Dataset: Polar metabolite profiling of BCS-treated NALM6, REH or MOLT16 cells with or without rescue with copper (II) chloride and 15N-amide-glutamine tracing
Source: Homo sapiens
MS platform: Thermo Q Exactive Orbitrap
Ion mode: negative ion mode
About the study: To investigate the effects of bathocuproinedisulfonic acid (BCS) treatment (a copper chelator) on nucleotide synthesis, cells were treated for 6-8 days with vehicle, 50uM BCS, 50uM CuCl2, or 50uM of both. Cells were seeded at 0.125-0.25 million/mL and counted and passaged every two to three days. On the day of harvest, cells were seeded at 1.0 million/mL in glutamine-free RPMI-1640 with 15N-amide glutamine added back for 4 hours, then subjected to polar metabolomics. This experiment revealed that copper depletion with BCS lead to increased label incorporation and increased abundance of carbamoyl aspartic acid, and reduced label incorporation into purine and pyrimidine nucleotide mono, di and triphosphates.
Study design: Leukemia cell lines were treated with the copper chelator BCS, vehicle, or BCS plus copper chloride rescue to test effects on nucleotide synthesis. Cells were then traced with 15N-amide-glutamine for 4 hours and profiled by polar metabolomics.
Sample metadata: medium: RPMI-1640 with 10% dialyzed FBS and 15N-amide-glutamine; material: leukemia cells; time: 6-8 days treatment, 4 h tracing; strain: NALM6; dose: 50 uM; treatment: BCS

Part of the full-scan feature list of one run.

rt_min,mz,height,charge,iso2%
19.07,655.290,3.1e5,-,-
19.07,91.638,2.9e5,-,-
19.07,567.831,2.7e5,-,-
19.07,449.861,2.6e5,-,-
19.07,527.331,2.4e5,2,-
19.07,161.953,2.4e5,-,-
19.07,82.087,2.3e5,-,-
19.07,200.958,2.1e5,-,-
19.07,434.856,1.9e5,-,-
19.07,498.820,1.6e5,-,-
19.07,474.849,1.4e5,-,-
19.07,230.948,1.4e5,-,-
19.09,633.295,1.1e6,-,-
19.09,375.923,5.0e5,-,-
19.10,82.975,1.7e6,-,-
19.10,802.737,1.7e6,-,-
19.10,758.754,1.7e6,-,-
19.10,983.673,1.5e6,-,-
19.10,613.299,1.4e6,-,-
19.10,480.854,1.3e6,-,-
19.10,295.405,1.2e6,-,-
19.10,864.718,1.2e6,-,-
19.10,970.683,1.1e6,-,-
19.10,895.369,1.1e6,-,-
19.10,838.057,9.4e5,-,-
19.10,792.242,8.7e5,-,-
19.10,91.640,7.3e5,-,-
19.10,898.206,7.0e5,-,-
19.10,362.892,6.5e5,-,-
19.10,860.381,6.4e5,-,-
19.10,79.865,4.9e5,-,-
19.10,402.884,4.9e5,-,-
19.10,122.964,4.3e5,-,-
19.10,408.884,4.0e5,-,-
19.10,82.973,3.7e5,-,-
19.10,481.888,3.6e5,-,-
19.10,335.398,3.4e5,-,-
19.10,73.978,3.4e5,-,-
19.10,979.344,3.3e5,-,-
19.10,683.775,3.2e5,-,-
19.10,70.313,3.1e5,-,-
19.10,76.200,2.7e5,-,-
19.10,400.650,2.6e5,-,-
19.10,248.896,2.2e5,-,-
19.10,438.866,2.1e5,-,-
19.10,85.752,2.0e5,-,-
19.10,73.728,1.8e5,-,-
19.10,105.020,1.7e5,-,-
19.10,354.893,1.6e5,-,-
19.10,412.887,1.3e5,-,-
19.10,440.612,1.3e5,-,-
19.10,350.930,1.2e5,-,-
19.11,310.935,2.0e6,-,-
19.11,416.900,1.4e6,1,-
19.11,522.864,4.0e5,-,-
19.11,590.816,2.3e5,-,-
19.12,376.907,1.7e6,-,-
19.12,484.851,1.5e6,-,-
19.12,719.263,1.3e6,-,-
19.12,171.962,1.1e6,-,-
19.12,825.228,7.4e5,-,-
19.12,400.896,7.3e5,-,-
19.12,772.746,7.1e5,-,-
19.12,156.956,6.8e5,-,-
19.12,294.921,6.6e5,-,-
19.12,825.061,6.4e5,-,-
19.12,343.897,6.2e5,-,-
19.12,167.962,4.8e5,-,-
19.12,163.995,4.7e5,-,-
19.12,692.783,4.5e5,-,-
19.12,966.011,4.2e5,-,-
19.12,468.856,4.2e5,-,-
19.12,845.725,3.7e5,-,-
19.12,244.964,3.4e5,-,-
19.12,150.964,2.9e5,-,-
19.12,697.439,2.7e5,-,-
19.12,99.008,2.5e5,-,-
19.12,600.817,2.4e5,-,-
19.12,100.219,2.3e5,-,-
19.12,732.761,2.1e5,-,-
19.12,73.978,1.9e5,-,-
19.12,87.974,1.8e5,-,-
19.12,271.963,1.4e5,-,-
19.12,355.902,1.3e5,-,-
19.12,441.106,1.3e5,-,-
19.12,359.892,1.2e5,-,-
19.14,420.865,3.4e5,-,-
19.14,440.893,2.6e5,-,-
19.14,628.829,1.2e5,-,-
19.14,897.704,2.0e6,-,-
19.14,164.965,1.5e6,-,-
19.14,686.277,1.4e6,1,-
19.14,277.925,1.4e6,-,-
19.14,860.047,1.1e6,-,-
19.14,190.945,8.3e5,-,-
19.14,257.982,6.6e5,-,-
19.14,739.760,5.7e5,-,-
19.14,696.771,5.6e5,-,-
19.14,352.863,4.9e5,-,-
19.14,984.174,3.4e5,-,-
